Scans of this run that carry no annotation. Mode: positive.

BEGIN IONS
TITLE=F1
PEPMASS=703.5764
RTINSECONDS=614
184.0726 100
185.0751 11
238.1778 3
256.0367 2
290.1446 3
297.1336 2
300.1427 2
388.1649 3
391.2275 2
426.1747 2
438.3607 3
502.4973 3
527.0869 3
601.3560 3
652.0230 3
660.2897 2
684.3744 3
700.3820 3
700.4698 4
701.3891 2
701.5305 3
703.5752 32
END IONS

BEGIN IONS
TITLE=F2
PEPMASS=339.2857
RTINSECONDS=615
161.0921 8
172.0386 8
184.9873 6
199.1022 8
205.0163 8
215.0178 6
218.8649 9
220.0249 8
220.1044 6
238.8840 7
292.1912 7
310.2178 6
313.2835 8
321.2702 9
321.7736 9
325.2660 8
336.9430 9
337.1165 7
337.1617 6
337.1939 10
337.2758 50
339.2840 100
END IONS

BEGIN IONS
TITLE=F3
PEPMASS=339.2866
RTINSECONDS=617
137.1195 16
143.1094 11
170.1159 15
171.1347 11
178.0123 10
189.0000 10
197.0338 8
203.1426 10
235.1249 8
238.0844 10
239.0943 14
277.2044 9
279.2187 12
299.1823 12
321.2658 13
333.9862 10
337.1003 12
337.1924 9
337.2702 88
339.2868 100
END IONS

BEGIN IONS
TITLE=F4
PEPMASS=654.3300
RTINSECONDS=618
164.9269 5
173.0269 5
227.0497 9
337.0219 25
338.0248 6
339.2857 12
345.2070 6
363.2160 5
393.0935 6
469.1207 5
515.0316 6
525.1918 9
556.6787 5
581.2523 27
582.2492 9
619.4703 6
637.3062 100
638.3042 23
640.3234 7
651.4387 5
652.4224 6
654.3391 5
END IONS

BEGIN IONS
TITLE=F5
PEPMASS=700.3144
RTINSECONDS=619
184.0726 17
211.0909 1
259.2165 2
323.2101 1
370.9362 1
458.2167 1
581.2637 2
638.3109 2
659.2065 2
659.2868 100
659.8042 1
660.2925 24
661.2879 5
665.4341 1
677.2928 4
END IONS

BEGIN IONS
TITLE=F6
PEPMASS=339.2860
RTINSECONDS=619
115.9981 5
135.1196 6
191.1142 5
212.0838 8
239.2397 4
247.1198 3
256.9499 9
257.0439 4
267.2633 6
277.1388 3
291.1567 6
292.1530 6
297.9726 4
303.7435 10
309.9671 5
337.0992 10
337.2048 6
337.2679 22
339.2853 100
END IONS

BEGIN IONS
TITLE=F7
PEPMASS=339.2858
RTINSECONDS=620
110.0614 2
140.8148 3
186.9869 3
192.9922 3
197.0727 4
240.2343 3
247.2441 3
294.2308 4
320.8852 2
321.3246 2
326.2312 2
327.3870 3
331.2099 2
332.1942 2
335.0872 3
335.2067 2
337.2271 8
337.2744 32
339.2869 100
END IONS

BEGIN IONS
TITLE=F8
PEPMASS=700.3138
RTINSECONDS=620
125.0018 2
184.0730 14
301.2041 2
337.0161 1
339.2887 1
373.2567 1
391.1654 1
420.2047 1
525.3939 2
637.2976 2
659.2093 5
659.2883 100
660.2900 38
661.2208 1
661.2899 5
662.3004 1
677.2917 1
678.2975 2
696.4462 1
697.4459 2
END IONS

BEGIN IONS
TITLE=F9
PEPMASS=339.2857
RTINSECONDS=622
101.0984 1
146.0555 1
173.8344 1
179.1753 1
185.0481 1
193.0874 1
194.8919 2
208.0317 2
226.1399 1
256.9206 1
271.0873 1
285.2318 2
294.2370 2
312.7473 1
314.2047 1
318.3804 1
323.2591 1
331.2120 5
336.1367 1
337.1840 2
337.2697 78
339.2861 100
END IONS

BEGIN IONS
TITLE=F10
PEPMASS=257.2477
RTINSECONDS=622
80.9490 6
83.0851 11
85.1015 7
89.0603 15
137.1346 9
148.0518 5
159.1383 15
187.1625 7
191.1812 8
211.0701 8
212.0465 6
212.1084 20
219.2108 9
224.1477 9
257.2458 100
END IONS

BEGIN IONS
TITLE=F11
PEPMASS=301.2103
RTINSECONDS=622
97.1029 6
109.1036 7
126.0970 10
148.0443 4
150.1338 8
176.8546 13
209.1177 9
218.1305 8
219.1379 8
240.2418 18
245.2246 4
258.2554 14
259.2554 11
260.9199 12
276.2572 9
279.1820 8
282.2623 6
293.1775 9
299.0808 5
299.1372 9
299.1929 9
301.2104 100
END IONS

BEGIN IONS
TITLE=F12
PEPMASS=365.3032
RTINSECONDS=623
82.9479 5
163.1046 3
173.0057 6
183.0338 3
198.9995 3
207.0601 3
216.8957 2
234.9060 5
247.2444 4
248.1452 4
254.8716 3
273.2557 4
327.2151 3
328.1217 3
338.2112 4
349.1421 3
363.1749 3
365.3010 100
END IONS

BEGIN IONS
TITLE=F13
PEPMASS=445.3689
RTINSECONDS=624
121.1067 14
155.0110 26
165.0911 60
165.1354 12
183.0405 15
231.1429 13
245.1976 14
247.1668 11
259.0930 13
261.1873 20
315.1202 20
357.9443 14
395.3417 13
399.2309 15
401.3047 15
427.3529 27
429.3295 21
443.1538 13
443.2588 100
443.3103 12
443.3558 23
445.3706 35
END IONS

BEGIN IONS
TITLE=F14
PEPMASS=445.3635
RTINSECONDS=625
119.0879 7
148.0659 10
165.0905 19
188.1199 7
204.1459 9
207.1963 8
226.2419 11
251.0623 9
254.1326 9
311.2725 7
339.2863 8
374.9496 7
391.0280 7
399.2368 20
400.2101 9
411.2316 7
427.3599 38
435.4026 8
443.2143 19
443.2544 100
443.3133 28
445.3643 17
END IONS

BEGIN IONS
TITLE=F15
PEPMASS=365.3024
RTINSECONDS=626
133.0963 4
134.1029 4
150.0200 1
155.0058 3
160.0853 3
163.0210 2
182.9827 3
187.0043 2
215.1821 3
268.1841 2
304.1907 5
312.9389 3
320.2218 4
335.2550 3
337.2014 2
338.8462 5
339.2140 4
351.2682 2
363.1178 3
363.1726 7
363.2853 100
365.2980 72
END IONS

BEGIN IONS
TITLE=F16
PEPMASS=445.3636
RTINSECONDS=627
97.1133 17
118.0845 11
163.1129 10
165.0930 32
176.9944 17
215.0200 11
219.1375 13
219.1729 12
220.1407 11
240.1103 12
243.1721 12
272.1023 11
321.1813 14
371.2590 11
371.2928 11
391.3376 12
426.3757 12
427.3557 29
443.2528 100
443.2939 17
443.3814 14
445.3675 48
END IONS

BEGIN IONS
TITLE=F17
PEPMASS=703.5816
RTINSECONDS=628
145.9863 6
184.0734 100
186.0823 6
313.2877 5
363.1824 5
363.2857 98
364.2850 12
365.3029 33
366.3008 9
376.3449 4
462.3241 4
465.2372 5
593.4620 4
648.8564 5
659.2810 20
660.2841 4
661.4484 4
697.1514 4
700.4723 6
701.4144 5
701.5065 14
703.5754 33
END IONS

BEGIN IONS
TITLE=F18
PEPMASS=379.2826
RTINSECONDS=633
95.0858 3
151.1559 4
174.9863 3
175.9934 4
176.9820 6
189.0036 17
195.0694 5
198.9943 6
203.0224 19
217.0372 6
223.0589 4
267.8258 5
337.1510 6
339.1830 17
341.1798 4
357.1966 15
358.1905 4
359.1789 5
361.3269 4
376.8235 4
377.2643 100
379.2792 74
END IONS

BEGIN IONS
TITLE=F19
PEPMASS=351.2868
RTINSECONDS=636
160.9374 5
184.0711 3
223.1324 3
241.0994 5
259.1149 3
259.2120 4
265.2700 6
266.9564 6
271.2122 3
285.0092 2
304.2493 3
305.2427 9
313.1693 2
349.1870 3
349.2188 3
349.2716 8
349.3224 3
351.2867 100
END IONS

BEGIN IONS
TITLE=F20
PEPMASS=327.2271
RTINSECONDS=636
87.0812 7
109.1023 7
113.1330 9
138.1284 8
141.1281 8
149.1362 7
181.2019 11
190.8469 7
192.1504 7
245.2215 11
247.2003 8
252.8009 12
263.2490 11
265.2459 14
283.9115 5
284.2658 7
284.2960 25
289.1341 6
299.2569 5
311.2951 37
325.1577 7
327.2272 100
END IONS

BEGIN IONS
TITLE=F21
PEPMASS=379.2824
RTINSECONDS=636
98.9840 5
140.9830 9
142.9971 8
145.0129 9
157.0154 7
167.0094 9
174.9378 7
174.9895 10
185.0089 6
189.0059 9
203.0183 18
205.0557 8
241.0756 6
251.1791 6
299.1255 9
339.1842 26
357.1916 43
358.1948 10
359.1891 13
377.2646 100
377.3134 5
379.2778 74
END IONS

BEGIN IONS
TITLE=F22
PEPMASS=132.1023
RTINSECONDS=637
86.0979 86
87.1015 3
87.8833 2
109.0134 1
112.0204 4
114.0580 5
121.0243 3
121.9673 2
125.9130 2
132.1024 100
END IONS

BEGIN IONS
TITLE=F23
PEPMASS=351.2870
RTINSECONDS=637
75.0224 7
177.1194 6
180.1457 8
241.1700 4
265.1330 6
281.0854 5
293.2133 6
337.2712 5
349.1847 4
349.2265 3
349.2717 18
351.2874 100
END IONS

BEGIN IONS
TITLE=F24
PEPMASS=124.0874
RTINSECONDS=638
123.0550 2
123.0917 23
124.0396 72
124.0879 100
124.1186 5
END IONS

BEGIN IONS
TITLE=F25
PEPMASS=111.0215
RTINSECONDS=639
88.0061 52
89.0047 22
97.0109 100
101.0092 20
106.0133 22
END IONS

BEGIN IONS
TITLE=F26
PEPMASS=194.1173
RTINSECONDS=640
127.0708 4
135.0456 55
194.1157 100
END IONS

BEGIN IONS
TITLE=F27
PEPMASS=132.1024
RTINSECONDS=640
85.9806 3
86.0329 1
86.0986 100
97.0097 3
98.0207 5
107.0084 4
109.0200 6
111.0258 3
117.9496 4
120.0303 5
132.1011 99
END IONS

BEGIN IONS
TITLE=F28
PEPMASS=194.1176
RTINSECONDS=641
124.0905 4
135.0441 30
151.0584 3
163.1110 4
166.0996 5
177.1232 4
194.1151 100
END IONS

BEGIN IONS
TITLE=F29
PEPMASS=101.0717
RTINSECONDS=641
89.0027 11
101.0715 100
END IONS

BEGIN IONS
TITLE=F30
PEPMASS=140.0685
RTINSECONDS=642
82.9387 5
98.0720 8
114.0895 16
125.9716 6
135.9721 7
140.0683 100
END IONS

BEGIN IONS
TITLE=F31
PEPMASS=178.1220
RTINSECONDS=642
92.0600 8
95.0585 8
119.0498 27
136.0880 19
138.0913 10
143.1037 9
178.1247 100
END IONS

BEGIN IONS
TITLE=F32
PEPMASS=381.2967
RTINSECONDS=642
128.9842 4
143.0021 5
147.0133 3
157.0252 4
166.0322 4
169.0264 3
174.9937 3
185.0109 4
189.0035 10
191.0054 3
195.0685 6
199.0252 7
201.0001 4
213.0456 5
241.0706 5
339.1836 11
341.1740 10
357.1942 30
358.1952 5
359.1853 11
379.2797 49
381.2952 100
END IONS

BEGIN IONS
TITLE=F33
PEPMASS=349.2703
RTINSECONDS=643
124.0736 6
127.0720 8
179.0323 8
184.0768 11
216.9262 6
252.1138 9
278.1411 7
287.2110 8
305.2378 8
339.2294 6
347.1886 9
347.2553 12
349.2700 100
END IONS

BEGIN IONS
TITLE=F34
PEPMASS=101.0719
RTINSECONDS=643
88.0258 6
98.0072 8
101.0724 100
END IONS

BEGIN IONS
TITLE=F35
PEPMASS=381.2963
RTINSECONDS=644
109.9999 11
140.9865 12
157.0122 10
170.9945 10
178.9836 10
185.0111 15
189.0025 25
195.0723 17
203.0230 11
217.0377 10
225.0397 18
272.1094 9
303.1105 9
339.1261 11
339.1861 20
341.1716 22
357.1938 66
359.1862 40
361.1960 11
375.0498 13
379.2761 79
381.2999 100
END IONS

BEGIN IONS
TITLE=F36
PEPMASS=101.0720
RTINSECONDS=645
100.0154 10
100.0700 8
100.9387 9
101.0722 100
END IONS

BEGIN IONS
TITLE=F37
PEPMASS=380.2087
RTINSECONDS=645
142.9766 13
147.1191 11
149.0186 16
156.9426 13
157.0122 11
174.9908 14
176.9849 21
183.0060 11
185.0099 24
189.0053 20
200.9959 21
209.0874 12
213.0476 11
245.0514 12
319.2683 14
339.1875 33
340.1928 11
355.1906 23
357.1868 100
358.8994 13
359.1795 26
378.2672 24
END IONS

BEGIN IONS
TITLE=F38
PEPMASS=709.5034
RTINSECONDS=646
86.0948 8
170.0804 8
179.1020 8
184.0714 25
186.0699 9
235.1599 9
301.2157 16
336.4019 8
353.2361 8
353.3015 8
381.2973 9
406.1787 9
431.2757 100
432.2817 43
434.7514 8
449.2823 12
667.5003 8
706.5306 15
707.3768 9
707.4528 23
707.5121 14
707.6390 14
END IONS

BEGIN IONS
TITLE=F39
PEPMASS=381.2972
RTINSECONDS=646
79.0522 15
161.0739 13
167.0334 14
175.0369 15
176.9883 14
187.0261 13
215.0378 14
239.2308 14
240.0590 13
248.1449 16
257.0812 13
261.2216 14
281.1028 13
293.1098 14
339.1767 40
339.2397 15
343.1872 20
357.1910 52
359.1800 13
359.2022 15
379.2827 100
381.2947 91
END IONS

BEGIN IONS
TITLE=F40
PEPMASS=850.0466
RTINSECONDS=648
91.0595 7
124.9994 8
169.0634 8
173.1317 7
216.0893 8
238.1038 8
248.9145 7
259.9435 9
302.1098 8
310.1866 8
319.9345 21
330.8867 9
376.2201 7
385.1542 7
527.2693 8
531.3301 7
563.9649 13
655.9778 8
730.1687 7
808.0007 100
809.0191 28
850.0516 35
END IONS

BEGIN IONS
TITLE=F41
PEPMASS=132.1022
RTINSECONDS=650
74.9391 2
86.0978 100
100.0165 4
106.0177 4
109.0206 3
111.0208 3
115.9619 2
116.0336 3
120.0319 4
132.1027 56
END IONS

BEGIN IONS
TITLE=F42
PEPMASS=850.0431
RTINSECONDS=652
148.0060 12
149.0110 6
191.0542 5
246.9194 5
313.2437 6
339.9339 5
340.9267 5
434.2137 6
543.9653 9
564.3697 5
675.9864 8
688.7423 5
705.0016 5
807.9997 100
808.9907 9
809.7953 5
834.6763 5
847.5616 6
847.7816 5
848.4865 6
848.5255 7
850.0467 19
END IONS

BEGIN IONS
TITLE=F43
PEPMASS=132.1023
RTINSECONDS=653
74.9374 5
86.0976 74
88.0062 16
92.0042 9
106.0149 6
111.0227 6
132.1020 100
END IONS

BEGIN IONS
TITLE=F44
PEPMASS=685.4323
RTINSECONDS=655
166.1564 4
205.1627 6
216.9227 4
217.0285 4
219.2071 4
258.0758 5
275.2443 5
295.2226 4
342.2128 4
366.2229 5
384.2802 5
389.2041 5
391.8057 5
490.4189 5
505.2376 4
611.7026 6
654.1705 5
664.4610 5
665.1201 5
682.4887 6
683.4976 10
685.4340 100
END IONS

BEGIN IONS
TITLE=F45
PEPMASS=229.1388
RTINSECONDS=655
90.0549 18
107.0851 8
133.0757 14
145.9575 5
229.1420 100
END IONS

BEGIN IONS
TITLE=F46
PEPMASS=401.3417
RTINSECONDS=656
108.9676 8
109.1039 9
122.0718 10
129.0707 10
147.0775 11
160.1213 10
170.0702 9
174.9862 12
195.1159 9
211.0983 9
212.1529 10
221.1513 8
255.1239 10
271.2034 10
352.6728 7
362.8758 8
365.3337 9
367.1971 7
383.3336 9
388.2530 8
399.2749 12
401.3387 100
END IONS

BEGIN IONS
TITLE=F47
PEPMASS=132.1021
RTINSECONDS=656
86.0979 100
86.9288 2
87.1027 5
90.0578 3
109.0204 4
115.9637 3
120.0282 6
132.1026 96
END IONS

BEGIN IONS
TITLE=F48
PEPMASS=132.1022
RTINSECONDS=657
79.0050 5
86.0977 100
87.1028 4
88.0068 5
97.0077 5
98.0096 6
100.0182 7
107.0129 3
109.0241 5
111.0211 8
120.0062 4
120.0264 7
127.0723 3
132.1017 89
END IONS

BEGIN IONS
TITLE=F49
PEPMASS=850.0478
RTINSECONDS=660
166.1176 7
184.0781 7
226.9419 8
236.9566 7
246.9185 12
258.9706 8
304.9542 8
329.2520 12
406.7965 11
425.2435 9
453.2746 8
543.9814 12
566.8524 8
655.9694 7
675.9673 11
745.5322 7
807.2499 7
808.0020 100
809.0034 36
847.5479 10
848.5184 18
850.0582 18
END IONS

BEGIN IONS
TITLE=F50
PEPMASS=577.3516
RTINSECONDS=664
119.0827 4
121.1057 4
227.1427 4
239.0001 4
277.2115 4
279.2321 17
389.3378 6
391.3540 6
437.3450 5
512.2526 4
524.4598 4
539.4491 5
543.4857 4
557.4538 15
558.4609 15
559.4751 5
561.4825 5
574.3986 4
575.3900 4
575.4193 8
575.4689 19
577.3484 100
END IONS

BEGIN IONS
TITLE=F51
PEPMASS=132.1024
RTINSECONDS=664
86.0454 7
86.0978 100
87.0995 5
90.9687 5
94.0002 8
97.0100 10
111.0229 6
115.9605 3
120.0213 5
121.0293 12
132.1015 90
END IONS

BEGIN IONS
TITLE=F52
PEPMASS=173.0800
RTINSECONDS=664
113.9304 9
130.0621 6
133.9281 15
148.1183 6
148.9395 6
149.0231 10
151.1062 5
155.0658 6
169.9487 7
173.0792 100
END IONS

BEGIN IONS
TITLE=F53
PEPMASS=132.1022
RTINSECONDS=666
86.0989 100
87.9984 7
92.9018 4
97.0103 7
100.0114 7
132.1015 80
END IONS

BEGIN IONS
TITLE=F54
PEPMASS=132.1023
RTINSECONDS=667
86.0978 100
87.1004 4
97.0088 8
110.0146 5
111.0179 4
112.0135 4
115.9621 3
116.9712 3
132.1018 74
END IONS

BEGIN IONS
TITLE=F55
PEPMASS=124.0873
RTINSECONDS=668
83.0625 2
85.0280 2
118.9768 1
120.9691 2
124.0876 100
END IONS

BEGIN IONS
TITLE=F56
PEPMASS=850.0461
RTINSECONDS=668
148.0026 8
170.1017 11
175.9837 9
246.9161 7
256.0785 7
299.9257 9
320.9324 9
325.1117 10
345.2371 8
357.2026 7
431.9527 8
479.3233 8
508.3091 9
518.3101 9
641.3590 8
650.3287 15
675.9793 26
742.2385 9
807.9983 100
809.0268 19
846.4875 8
847.4976 12
END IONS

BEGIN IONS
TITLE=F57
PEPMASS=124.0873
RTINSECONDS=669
78.0333 4
115.9599 2
116.9729 1
124.0877 100
END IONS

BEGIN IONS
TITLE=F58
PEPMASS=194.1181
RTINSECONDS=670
107.0466 6
135.0470 61
176.0817 10
194.1164 100
END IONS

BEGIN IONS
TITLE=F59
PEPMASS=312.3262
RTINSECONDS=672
90.9781 15
134.9762 5
143.0830 10
143.1063 13
184.8936 8
188.0368 9
193.1163 8
205.8562 10
207.1238 7
229.2122 10
237.1174 8
241.2202 12
248.2372 8
265.7841 6
289.0189 10
310.1459 7
310.3160 18
312.3239 100
END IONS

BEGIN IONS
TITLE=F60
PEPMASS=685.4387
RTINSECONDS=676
118.0875 2
137.1138 2
181.0817 2
209.1485 3
247.2429 2
249.0363 2
285.1815 2
335.1576 2
353.2501 4
367.3167 3
373.2777 3
380.1404 2
419.2538 2
496.4517 3
529.1876 2
672.9586 2
682.4616 3
683.0201 2
683.4445 6
683.5047 4
683.5298 5
685.4371 100
END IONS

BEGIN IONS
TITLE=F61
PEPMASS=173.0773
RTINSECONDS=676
86.9916 8
113.0741 13
130.0591 21
154.9586 7
173.0795 100
END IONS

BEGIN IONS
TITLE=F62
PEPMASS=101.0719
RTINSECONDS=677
100.0124 11
100.0761 19
101.0724 100
END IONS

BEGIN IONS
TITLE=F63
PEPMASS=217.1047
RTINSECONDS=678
153.9350 9
157.0898 5
192.9653 10
217.1057 100
END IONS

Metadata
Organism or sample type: Mus musculus
Acquired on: maXis
Study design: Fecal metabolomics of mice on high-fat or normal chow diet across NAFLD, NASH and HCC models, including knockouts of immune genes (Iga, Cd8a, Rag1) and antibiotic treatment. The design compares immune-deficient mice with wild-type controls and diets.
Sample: treatment: high-fat diet; antibiotics: none; strain: C57Bl/6; health: Colon, NASH, obese; time: 11 months; extract: ethanol-water (9:1); material: feces; method: reverse phase C18, ESI positive, maXis Impact HD
Dataset: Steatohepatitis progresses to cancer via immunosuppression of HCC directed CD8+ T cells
